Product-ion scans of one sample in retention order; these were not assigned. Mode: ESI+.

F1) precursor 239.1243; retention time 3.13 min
strong (>30%): 221.1645
medium (5-30%): 110.0829 193.1685 123.0896 105.0338 109.0761 222.1674
weak (<5%): 239.1211 193.1353 194.1717

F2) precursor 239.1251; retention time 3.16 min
strong (>30%): 221.1644
medium (5-30%): 193.1696 110.0826 222.1655 223.1796 109.0754 152.1290 123.0900
weak (<5%): 165.1367 95.0602 151.1242 105.0327 124.0955 149.1075

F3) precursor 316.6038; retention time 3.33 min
strong (>30%): 149.0596 105.0335
medium (5-30%): 249.1104 98.9735 167.0695 187.0748 211.0693 150.0626 137.0936 149.0989
weak (<5%): 209.1646 131.0486 143.0856 105.0693 199.0773 170.0711 135.0783 97.0604 195.1089 131.0858 133.0636 123.0435 237.0908 213.0895 216.0783 241.0775 231.1018 129.0661

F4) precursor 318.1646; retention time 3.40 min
strong (>30%): 149.0571 181.0481 107.0483 150.0604 105.0318 270.2056 205.0899 106.0347
medium (5-30%): 134.0973 252.2007 301.1518 237.0172 107.0825 123.0396 209.1602 159.0957 195.0696 91.0524 302.1817 164.1089 145.0143 167.0784

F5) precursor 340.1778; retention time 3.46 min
strong (>30%): 105.0314 193.1319 163.0753 240.0819 340.1743 221.1276 194.1358 183.0961
medium (5-30%): 227.0564 209.0438 239.1421 189.0404 167.0750 338.1061 267.1556 321.1773 191.0299 178.0821 181.0464 321.2138 233.0710 245.0650 323.2421 179.0717 338.6677 103.0543 217.0708 295.1635

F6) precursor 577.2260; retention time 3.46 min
strong (>30%): 577.2256 267.1560
weak (<5%): 261.0417 317.0665 268.1593 337.1049 299.0557 445.1890 243.0322

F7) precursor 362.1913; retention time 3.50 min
strong (>30%): 362.1901
medium (5-30%): 360.1860 359.6857 133.0840 277.0997 207.0518 89.0584
weak (<5%): 345.1780 107.0481 259.1133 251.0795 301.1873 137.0585 162.0967 271.0801 125.0213 236.1263 234.0768 141.0563 198.0772 359.1743 105.0331 145.0125

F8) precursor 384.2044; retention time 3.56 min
strong (>30%): 384.2046
medium (5-30%): 211.0934 195.0965 381.6949 382.2322 245.0681 133.0865 382.2026 89.0594
weak (<5%): 227.0561 347.2323 365.2393 167.0685 105.0329 221.1212 323.1756 109.0754 233.0680 285.1774 196.0981 144.0920 109.0626 268.1285 105.0690 144.0776 209.0502 123.0392 223.1430

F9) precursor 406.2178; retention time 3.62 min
strong (>30%): 406.2172
medium (5-30%): 89.0598
weak (<5%): 391.2063 189.0526 223.1466 245.0857 158.9943 233.0728 245.1645 223.1073 373.2084 211.0710 257.0420 359.1411 191.0673 227.1038 244.1198 107.0862 94.0651 389.1901 237.1117 107.0496 152.0555 404.1970

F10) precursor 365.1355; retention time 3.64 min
strong (>30%): 365.1361 363.2254 349.2133 307.2039
medium (5-30%): 363.1879 348.2206 345.2198 271.1761 143.0860 289.1963 251.1236 329.1339 345.1797 303.2039 199.1139 309.1692 147.0878 159.0921 253.0751 347.1927 363.1378 257.1606 95.0824 289.1031 325.2056 346.1857 141.0922 332.2002

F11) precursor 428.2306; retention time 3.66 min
strong (>30%): 428.2312
medium (5-30%): 425.2251 335.2303
weak (<5%): 133.0842 409.2691 317.2201 233.0724 277.0969 135.0796 425.7241 259.0919 410.2733 426.2453 207.0504 268.1635 272.1835 307.2238 109.0991 385.1390 237.1376 240.1189 247.1394 407.2372 249.1204 239.0938 293.1857 321.1299 167.0725

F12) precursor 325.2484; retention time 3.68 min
strong (>30%): 325.2480 235.2156 165.1380 323.1817
medium (5-30%): 179.1529 255.1704 323.2322 236.2202 269.1830 177.1365 307.2041 219.1490 305.1752 237.1608 164.1296 306.1947 207.1484
weak (<5%): 166.1407 193.1331 151.1192 281.1815 305.2271 109.0737 262.1944 122.0583 254.1631 307.1505 308.2221

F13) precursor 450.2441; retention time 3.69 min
strong (>30%): 450.2438
medium (5-30%): 447.2413
weak (<5%): 133.0851 447.7345 89.0592 448.2481 233.0680 144.0768 225.1426 433.2655 331.1708 240.1077 431.2900 277.0987 189.0461 177.1100 329.1778 435.2699 181.0506 161.0616 432.1899 207.0525 303.1629 432.2291 218.0979 393.2209 306.1580 425.2261

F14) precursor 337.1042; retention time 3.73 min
strong (>30%): 321.2156 337.1027
medium (5-30%): 335.1844 322.2216 160.9901 179.0001 293.2226 179.1157 197.0111 249.1976 317.1814 267.0555 207.1523 191.1473 130.0665 230.0693 181.0968 223.1444
weak (<5%): 317.2233 176.0708 303.2037 335.1451 261.1926 163.1182 319.1975 165.1011 320.2287 154.0691

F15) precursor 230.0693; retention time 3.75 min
strong (>30%): 160.9902 105.0325 179.0006 149.0585 197.0117
medium (5-30%): 147.9824 215.0223 165.9929 77.0378 145.0164 106.0358 161.9936 100.9897 117.0003 163.0270 180.0034
weak (<5%): 150.0625 184.0024

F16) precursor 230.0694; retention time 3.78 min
strong (>30%): 160.9904 105.0328 179.0011 197.0111 149.0590
medium (5-30%): 215.0220 147.9822 145.0163 165.9934 77.0387 150.0617 106.0360 117.0008 100.9907
weak (<5%): 180.0061 163.0279 161.9947 184.0004

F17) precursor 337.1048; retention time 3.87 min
strong (>30%): 335.1828
medium (5-30%): 337.1035 335.2312
weak (<5%): 165.1384 160.9895 321.2555 168.1116 137.0982

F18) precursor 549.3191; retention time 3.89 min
strong (>30%): 337.1049
medium (5-30%): 233.0780 338.1062 133.0841 89.0589 163.0378 177.1095
weak (<5%): 547.3109 144.0777 547.2620 134.0882 339.1030 277.1122 546.2953 533.3034

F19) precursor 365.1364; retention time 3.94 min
strong (>30%): 365.1384 363.2165 363.1804 349.1996
medium (5-30%): 349.2485 284.9943 173.0482 197.0111 321.0133 331.2371 346.2428 195.0389 247.0881 347.2350 309.1630 265.1064 251.1247 160.9911 179.0013 161.0529 233.1658 189.0193 210.1312 166.0867 241.0755 121.0705 345.2566 106.0623

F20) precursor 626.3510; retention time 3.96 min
strong (>30%): 623.0340 626.3494
medium (5-30%): 624.0348 541.0109
weak (<5%): 133.0842 478.9958 559.0230 622.0311

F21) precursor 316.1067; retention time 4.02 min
strong (>30%): 149.0586 105.0321
medium (5-30%): 211.0732 150.0610 103.0522 201.0048 178.0678
weak (<5%): 147.0930 125.0620 314.1954 165.0538 229.0727 107.0480 148.1100 231.0198 193.0549 247.0870 165.0199 143.0690 125.0885 95.0488 121.0636 124.9948 299.1818

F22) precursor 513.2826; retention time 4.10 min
strong (>30%): 513.2809 511.2777 511.3395
medium (5-30%): 133.0860 511.6162 249.1099 289.1487 496.2808 479.2505 495.2667 497.2874 482.2798 332.1812 285.1311 493.2803 510.3136 339.2299 265.1368 271.1844 393.1989 510.3844 255.0844 233.0772 301.0944 297.1572 301.1257 493.3236 110.0743

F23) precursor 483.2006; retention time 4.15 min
strong (>30%): 483.2012
medium (5-30%): 481.3307 481.2871 151.1193 480.2820 481.1944
weak (<5%): 155.1064 135.0802 147.1144 469.2708 480.3280 261.1086 200.1291 465.2909 178.0840 325.1923 464.3418 182.0992 281.1349 178.9994 279.1681 419.2093

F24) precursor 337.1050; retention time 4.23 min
strong (>30%): 335.1831
medium (5-30%): 337.1064
weak (<5%): 321.2517 303.2440

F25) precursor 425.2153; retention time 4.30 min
strong (>30%): 425.2163 423.2358 114.0659
medium (5-30%): 423.2798 293.2117 407.2877 209.0809 263.2094 233.0818 167.0727 389.2785 95.0852 422.2654 139.1131 351.2210 137.0951 151.1139 211.1331 217.1354 352.2305 251.1662 390.2913 275.2065 231.1150 247.0934 378.2713 157.0986 406.2660

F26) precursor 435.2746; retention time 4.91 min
strong (>30%): 435.2741
medium (5-30%): 123.0552 433.2582 141.0658 433.2198
weak (<5%): 419.2932 107.0510 433.3081 417.2612 105.0334 81.0444 142.0668 121.0973 119.0831 227.1132 419.3321 416.3205 139.1103 141.1264 245.1416 207.1005 161.0951 109.0625 109.0995 320.2269 389.2316 193.0893 147.0785

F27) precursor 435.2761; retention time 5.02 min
strong (>30%): 435.2734
medium (5-30%): 433.2580 139.0507
weak (<5%): 335.1888 419.2885 317.1688 417.2768 415.2460 125.0968 416.3138 149.0559 432.3134 121.0638 377.2654 416.2492 375.2190 278.2477 123.0788 136.0613 305.2233 389.2332

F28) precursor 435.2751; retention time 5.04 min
strong (>30%): 435.2738
medium (5-30%): 433.2586
weak (<5%): 417.2567 97.0999 335.1827 109.0671 105.0333 419.2880 398.2928 107.0868 414.3100 139.0507 160.9910 380.2834 320.2224 415.3651 249.1536 419.2520 262.2249 333.2076 420.3383 237.1187 432.2917 121.0668 149.0616 214.1229

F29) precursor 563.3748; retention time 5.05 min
strong (>30%): 563.3792
medium (5-30%): 561.3434 353.1024
weak (<5%): 354.1056 385.3119 227.1288 233.0785 125.0940 347.1833 505.3077 373.1848 171.1030 447.2836 503.3072 139.0719 245.1397 489.2775 561.2728 159.1147

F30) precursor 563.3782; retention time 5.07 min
strong (>30%): 563.3788
medium (5-30%): 561.3434
weak (<5%): 447.2764 337.1061 421.2548 353.1015 363.2146 560.3041 249.1414 293.1797

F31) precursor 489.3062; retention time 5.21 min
strong (>30%): 489.3063
medium (5-30%): 487.2863 269.1375 317.1760 456.3291 487.2309
weak (<5%): 333.1538 335.1787 204.0858 93.0714 429.2277 138.0654 249.1118 365.2209 265.1653 181.1216 202.1596 222.0982 235.1678

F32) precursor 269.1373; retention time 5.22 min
strong (>30%): 269.1365 183.0338 110.9753
medium (5-30%): 201.0422 219.0553 112.9546 131.0372 267.1638 108.9581 144.9790 187.0266 167.0404 172.9740 254.2492 126.9706 105.0329 179.1553 184.0348 113.0279 114.0071 119.0836
weak (<5%): 107.0861

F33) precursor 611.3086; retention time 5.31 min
strong (>30%): 611.3101
medium (5-30%): 423.2021 437.2165 211.0948 424.2054
weak (<5%): 197.0784 125.0972 438.2234 227.1307 609.3600 415.2340 171.1057 213.1116 608.4019 439.2202 157.0856 95.0480 401.2130 161.0967 253.1600 195.1154 337.1077

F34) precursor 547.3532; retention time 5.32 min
strong (>30%): 337.1060 545.3497 125.0965 171.1004 227.1292
medium (5-30%): 387.2404 369.2254 217.1443 245.1388 126.1007 97.0998 359.2477 189.1095 338.1131 153.0936 371.2432 143.1084 335.2243 544.3348 261.1055 405.2275 360.2505 81.0722 223.1010 278.1807 431.2798 121.0992 530.3116

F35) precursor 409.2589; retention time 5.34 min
strong (>30%): 409.2581
medium (5-30%): 407.2423 133.1012 217.1209 269.1367 257.2300 351.2160 171.0824 363.3102 270.1418 121.0981 349.1295

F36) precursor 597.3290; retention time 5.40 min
strong (>30%): 597.3302
medium (5-30%): 409.2236 437.2170 595.3474 211.0958 410.2255
weak (<5%): 387.2397 438.2234 171.1022 227.1305 183.1017 125.0960 594.3804 267.1117 337.1060 249.1118 97.1005 143.1072 167.1072 285.1149 228.1308 153.0900 594.4297

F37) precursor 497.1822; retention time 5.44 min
strong (>30%): 497.1821
medium (5-30%): 277.0691 129.0522 375.1447 233.0780 278.0733 381.0965
weak (<5%): 261.1109 376.1501 495.3773 317.1029 495.2876 105.0327 171.0422 494.3245 95.0853 227.0591 217.1623

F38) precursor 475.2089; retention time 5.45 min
strong (>30%): 415.1908 355.1709 163.0754 161.0346 473.3333 361.1302 257.1016 473.2915 105.0334
medium (5-30%): 223.0959 149.0618 416.1946 317.1835 149.0210 164.0766 295.1497 275.1254 419.1481 250.1127 472.3061 235.1172 457.3182 472.3570 153.0920 299.1657 233.0760 296.2599 133.1041

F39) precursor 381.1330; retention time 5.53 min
strong (>30%): 381.1336
medium (5-30%): 379.3341 379.2506 361.3195 119.0850 67.0519
weak (<5%): 209.0486 135.0800 109.1024 231.0907

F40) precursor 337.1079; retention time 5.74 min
strong (>30%): 337.1071 105.0335
medium (5-30%): 160.9917 149.0602 179.0023 106.0364 150.0639
weak (<5%): 197.0126 161.9955 180.0047 215.0259 198.0154 77.0371 249.0456

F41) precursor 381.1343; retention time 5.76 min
strong (>30%): 381.1337
medium (5-30%): 149.0606
weak (<5%): 105.0340 150.0626

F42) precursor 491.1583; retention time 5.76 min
strong (>30%): 334.0986 149.0601 105.0336 475.1111
medium (5-30%): 371.0837 160.9916 476.1147 179.0026 249.0454 267.0562 335.1025 150.0638 197.0130 389.0945
weak (<5%): 372.0858 345.0673 106.0372 327.0577 285.0663 273.0789 215.0240 353.0734

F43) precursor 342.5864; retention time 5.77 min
strong (>30%): 105.0332 149.0599
medium (5-30%): 220.9907 150.0638 265.0153 212.9831 238.9998 160.9913 77.0388 106.0367 179.0011 194.9756 204.9716 163.0765 196.9532
weak (<5%): 283.0297 182.9764 177.0013

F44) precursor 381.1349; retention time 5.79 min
strong (>30%): 381.1341
medium (5-30%): 149.0598
weak (<5%): 105.0326 160.9909 318.2431 106.0369 209.0514 121.1013 178.9987 135.1133 181.0552

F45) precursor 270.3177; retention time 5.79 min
strong (>30%): 270.3175
medium (5-30%): 186.2228
weak (<5%): 187.2266 102.1278 184.2075

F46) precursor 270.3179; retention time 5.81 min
strong (>30%): 270.3175 186.2231
weak (<5%): 102.1283 187.2255 184.2074

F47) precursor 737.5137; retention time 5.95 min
strong (>30%): 737.5103
medium (5-30%): 735.4800
weak (<5%): 337.1059 734.3239 734.4951 674.3114 102.0710 171.1014 273.1862 273.1102 427.2505 495.3098

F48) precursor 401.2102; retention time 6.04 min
strong (>30%): 296.2973
medium (5-30%): 297.2996 401.2104 105.0327 179.0022 363.1249 115.9595
weak (<5%): 227.0600 113.1346 160.9956 121.1041 293.1818 337.1104 217.1615 267.0514

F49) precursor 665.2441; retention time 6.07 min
strong (>30%): 663.4374 337.1093 351.1249
medium (5-30%): 352.1284 338.1129 353.1325 662.3804
weak (<5%): 662.4539 661.9056 357.1497 539.1868

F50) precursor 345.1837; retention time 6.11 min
strong (>30%): 345.1838 289.1198
medium (5-30%): 233.0554 105.0347 290.1231 215.0454 163.0767

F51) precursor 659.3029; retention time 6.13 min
strong (>30%): 345.1841
medium (5-30%): 337.1091 346.1855 657.4082 289.1199
weak (<5%): 338.1081 307.0952

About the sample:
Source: Homo sapiens
Mass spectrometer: maXis
Method: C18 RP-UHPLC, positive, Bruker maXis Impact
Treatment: after probiotic supplement
Material: rectal swab
Clinical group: pregnant
Dataset: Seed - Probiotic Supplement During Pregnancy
